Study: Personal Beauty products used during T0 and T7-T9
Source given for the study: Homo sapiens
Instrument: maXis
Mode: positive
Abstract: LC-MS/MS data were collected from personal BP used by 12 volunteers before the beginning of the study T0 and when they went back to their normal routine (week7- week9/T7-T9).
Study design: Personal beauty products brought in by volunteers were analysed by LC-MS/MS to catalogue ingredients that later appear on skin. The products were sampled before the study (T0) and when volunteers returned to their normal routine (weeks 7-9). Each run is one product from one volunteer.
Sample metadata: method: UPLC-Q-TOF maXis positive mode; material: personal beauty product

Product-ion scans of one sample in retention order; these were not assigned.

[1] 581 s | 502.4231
mz:135.116; ab:7
mz:168.038; ab:6
mz:190.931; ab:8
mz:227.951; ab:6
mz:255.113; ab:7
mz:277.129; ab:6
mz:286.799; ab:7
mz:334.126; ab:6
mz:499.350; ab:9
mz:502.421; ab:100

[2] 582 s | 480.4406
mz:80.946; ab:34
mz:150.089; ab:32
mz:167.068; ab:38
mz:198.189; ab:59
mz:272.102; ab:31
mz:308.302; ab:39
mz:379.786; ab:31
mz:477.353; ab:34
mz:477.861; ab:100
mz:478.391; ab:54

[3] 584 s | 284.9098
mz:80.946; ab:100
mz:90.973; ab:93
mz:224.995; ab:78
mz:238.893; ab:88
mz:239.896; ab:83
mz:252.911; ab:81
mz:261.894; ab:93
mz:262.885; ab:88
mz:263.890; ab:85
mz:281.901; ab:98

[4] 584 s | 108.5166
mz:107.961; ab:100

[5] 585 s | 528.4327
mz:90.977; ab:15
mz:184.889; ab:12
mz:190.100; ab:13
mz:190.902; ab:27
mz:226.953; ab:21
mz:248.219; ab:11
mz:315.193; ab:17
mz:414.898; ab:12
mz:525.277; ab:14
mz:528.439; ab:100

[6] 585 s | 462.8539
mz:90.977; ab:31
mz:98.981; ab:37
mz:127.147; ab:38
mz:158.965; ab:42
mz:184.223; ab:32
mz:226.951; ab:100
mz:265.210; ab:41
mz:317.867; ab:31
mz:369.355; ab:30
mz:385.299; ab:31

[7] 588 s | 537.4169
mz:85.098; ab:16
mz:184.894; ab:15
mz:208.133; ab:17
mz:249.929; ab:16
mz:285.810; ab:15
mz:389.023; ab:15
mz:399.165; ab:17
mz:400.922; ab:15
mz:406.835; ab:14
mz:537.411; ab:100

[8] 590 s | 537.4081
mz:161.016; ab:31
mz:223.950; ab:29
mz:232.888; ab:34
mz:251.122; ab:29
mz:254.888; ab:42
mz:269.259; ab:33
mz:282.287; ab:29
mz:494.406; ab:39
mz:521.220; ab:31
mz:537.412; ab:100

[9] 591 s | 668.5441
mz:89.060; ab:44
mz:133.042; ab:44
mz:216.918; ab:44
mz:233.167; ab:51
mz:239.152; ab:46
mz:299.889; ab:44
mz:360.971; ab:47
mz:434.835; ab:69
mz:435.374; ab:79
mz:668.550; ab:100

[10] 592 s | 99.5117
mz:84.313; ab:7
mz:99.513; ab:100

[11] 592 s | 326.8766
mz:90.977; ab:100
mz:158.846; ab:48
mz:158.964; ab:96
mz:195.213; ab:33
mz:203.056; ab:32
mz:220.866; ab:27
mz:238.887; ab:30
mz:243.888; ab:33
mz:281.907; ab:43
mz:282.275; ab:38

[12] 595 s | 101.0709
mz:100.117; ab:34
mz:101.071; ab:100
mz:101.508; ab:42

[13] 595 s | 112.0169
mz:97.012; ab:62
mz:100.011; ab:52
mz:101.010; ab:75
mz:109.017; ab:100

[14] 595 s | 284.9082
mz:80.943; ab:42
mz:82.944; ab:42
mz:98.964; ab:42
mz:148.939; ab:44
mz:189.128; ab:36
mz:238.878; ab:39
mz:240.229; ab:39
mz:261.890; ab:100
mz:262.884; ab:36
mz:280.871; ab:48

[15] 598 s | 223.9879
mz:114.956; ab:32
mz:140.994; ab:41
mz:142.940; ab:35
mz:143.959; ab:100
mz:155.972; ab:38
mz:159.969; ab:42
mz:161.968; ab:100
mz:179.982; ab:38
mz:184.988; ab:68
mz:200.974; ab:83

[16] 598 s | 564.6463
mz:214.907; ab:23
mz:238.058; ab:25
mz:239.967; ab:23
mz:250.937; ab:25
mz:392.740; ab:26
mz:421.782; ab:22
mz:488.760; ab:21
mz:503.835; ab:25
mz:520.240; ab:21
mz:564.641; ab:100

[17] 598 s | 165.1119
mz:84.958; ab:58
mz:97.964; ab:52
mz:118.947; ab:79
mz:119.961; ab:99
mz:125.983; ab:83
mz:130.005; ab:63
mz:143.971; ab:59
mz:143.994; ab:100
mz:146.992; ab:57
mz:153.003; ab:58

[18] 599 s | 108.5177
mz:78.001; ab:22
mz:86.006; ab:31
mz:87.004; ab:85
mz:90.948; ab:39
mz:95.010; ab:25
mz:96.008; ab:50
mz:97.008; ab:24
mz:98.014; ab:100
mz:99.014; ab:15
mz:105.013; ab:25

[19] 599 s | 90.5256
mz:78.906; ab:6
mz:79.018; ab:59
mz:80.037; ab:10
mz:83.997; ab:9
mz:85.065; ab:10
mz:87.873; ab:8
mz:88.000; ab:8
mz:88.023; ab:100
mz:89.002; ab:11

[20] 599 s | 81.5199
mz:79.018; ab:100
mz:79.527; ab:9
mz:79.893; ab:12

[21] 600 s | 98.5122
mz:78.001; ab:10
mz:79.017; ab:12
mz:87.004; ab:100
mz:88.004; ab:20
mz:88.023; ab:17
mz:90.007; ab:5
mz:91.028; ab:8
mz:92.986; ab:5
mz:96.010; ab:51
mz:97.009; ab:34

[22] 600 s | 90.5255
mz:79.017; ab:55
mz:81.901; ab:7
mz:87.010; ab:6
mz:88.005; ab:35
mz:88.022; ab:100

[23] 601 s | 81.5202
mz:79.016; ab:100
